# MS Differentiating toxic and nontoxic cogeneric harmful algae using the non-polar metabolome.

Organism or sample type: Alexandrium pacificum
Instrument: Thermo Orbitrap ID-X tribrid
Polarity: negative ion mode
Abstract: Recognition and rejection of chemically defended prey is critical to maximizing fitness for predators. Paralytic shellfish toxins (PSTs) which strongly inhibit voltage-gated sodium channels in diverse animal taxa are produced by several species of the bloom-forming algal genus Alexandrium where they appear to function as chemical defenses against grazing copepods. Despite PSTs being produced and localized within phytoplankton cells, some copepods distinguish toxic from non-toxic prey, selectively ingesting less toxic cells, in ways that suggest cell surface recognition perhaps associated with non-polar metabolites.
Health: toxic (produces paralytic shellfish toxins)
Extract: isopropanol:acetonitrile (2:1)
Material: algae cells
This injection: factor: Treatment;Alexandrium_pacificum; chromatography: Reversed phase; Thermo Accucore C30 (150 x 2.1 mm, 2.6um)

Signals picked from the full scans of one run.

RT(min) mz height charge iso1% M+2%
4.33 714.508 2.8e5 1 55 -
4.33 1364.007 1.9e5 1 74 -
4.33 197.808 3.7e5 - - -
4.33 600.499 2.5e5 - - -
4.33 199.805 2.0e5 - - -
4.33 1257.968 1.4e5 1 86 -
4.34 530.431 2.2e5 - - -
4.34 587.433 1.5e5 - - -
4.34 153.868 1.1e5 - - -
4.35 1009.555 6.5e5 1 76 14
4.35 677.609 4.1e5 1 51 -
4.35 702.531 3.2e5 1 49 -
4.35 806.484 2.6e5 1 43 -
4.35 823.558 2.4e5 1 47 -
4.35 951.636 1.8e5 1 61 -
4.35 761.594 1.4e5 - - -
4.35 714.531 1.1e5 1 55 -
4.36 170.833 5.2e5 - - -
4.36 168.836 3.0e5 - - -
4.36 521.470 2.8e5 1 31 -
4.36 172.830 2.5e5 - - -
4.36 481.463 1.9e5 1 31 -
4.36 714.493 1.8e5 1 32 -
4.36 651.532 1.8e5 - - -
4.36 172.832 1.4e5 - - -
4.36 174.829 1.3e5 - - -
4.36 713.491 1.0e5 - - -
4.37 589.502 5.2e5 - - -
4.37 749.473 3.6e5 1 42 -
4.37 483.454 2.8e5 1 24 -
4.37 1498.007 2.2e5 1 147 60
4.37 255.233 2.0e5 - - -
4.37 774.495 2.0e5 1 52 -
4.37 732.563 1.3e5 - - -
4.37 1497.011 1.2e5 - - -
4.37 1262.023 1.2e5 - - -
4.37 933.539 1.1e5 1 65 -
4.37 1241.934 1.1e5 1 86 -
4.37 777.512 1.1e5 - - -
4.38 743.532 6.8e5 1 42 10
4.38 611.453 3.0e5 1 48 -
4.38 869.500 1.9e5 1 53 -
4.39 750.488 4.0e5 - - -
4.39 764.511 1.6e5 1 58 -
4.39 664.516 1.6e5 - - -
4.39 719.452 1.3e5 - - -
4.40 1260.016 3.4e5 1 76 -
4.41 705.531 2.4e5 1 53 -
4.41 734.499 1.4e5 - - -
4.41 1197.871 1.1e5 1 106 -
4.42 721.502 4.1e5 1 51 -
4.42 772.522 3.9e5 1 51 -
4.42 1099.664 3.7e5 1 74 -
4.42 367.264 3.4e5 1 24 -
4.42 728.547 2.4e5 1 54 -
4.42 997.519 2.1e5 1 60 -
4.42 743.558 2.0e5 1 54 -
4.42 1074.871 1.8e5 1 93 -
4.42 866.630 1.7e5 1 58 -
4.42 766.505 1.7e5 1 44 -
4.42 614.497 1.5e5 - - -
4.42 1347.958 1.5e5 1 95 -
4.42 821.534 1.3e5 - - -
4.42 701.552 1.3e5 - - -
4.42 1373.959 1.2e5 - - -
4.42 752.489 1.1e5 - - -
4.42 721.526 1.1e5 - - -
4.42 717.505 1.0e5 - - -
4.43 1286.032 3.6e5 - - -
4.43 173.435 2.7e5 - - -
4.43 659.505 2.3e5 - - -
4.43 1118.934 2.2e5 1 81 34
4.43 607.458 1.8e5 - - -
4.43 1355.000 1.8e5 1 116 58
4.43 479.448 1.8e5 - - -
4.43 1197.912 1.0e5 1 82 -
4.44 1185.994 5.6e5 1 82 36
4.44 636.277 2.9e5 - - -
4.44 987.522 2.6e5 - - -
4.44 701.480 2.6e5 - - -
4.44 642.490 1.9e5 1 57 -
4.44 770.480 1.7e5 - - -
4.44 663.593 1.5e5 1 49 -
4.44 804.576 1.1e5 - - -
4.45 552.465 2.4e5 - - -
4.45 1184.997 1.4e5 - - -
4.45 1437.067 1.3e5 1 92 -
4.45 1204.953 1.1e5 1 105 -
4.45 677.547 5.0e5 1 47 -
4.45 746.488 4.1e5 1 49 -
4.45 915.546 3.9e5 1 43 -
4.45 689.511 3.1e5 - - -
4.45 1287.036 2.6e5 1 44 -
4.45 769.574 2.4e5 1 57 -
4.45 1141.971 1.2e5 - - -
4.45 1268.059 1.1e5 - - -
4.45 724.402 1.1e5 - - -
4.45 505.011 1.1e5 - - -
4.45 705.502 1.0e5 - - -
4.46 1213.984 4.5e5 1 92 30
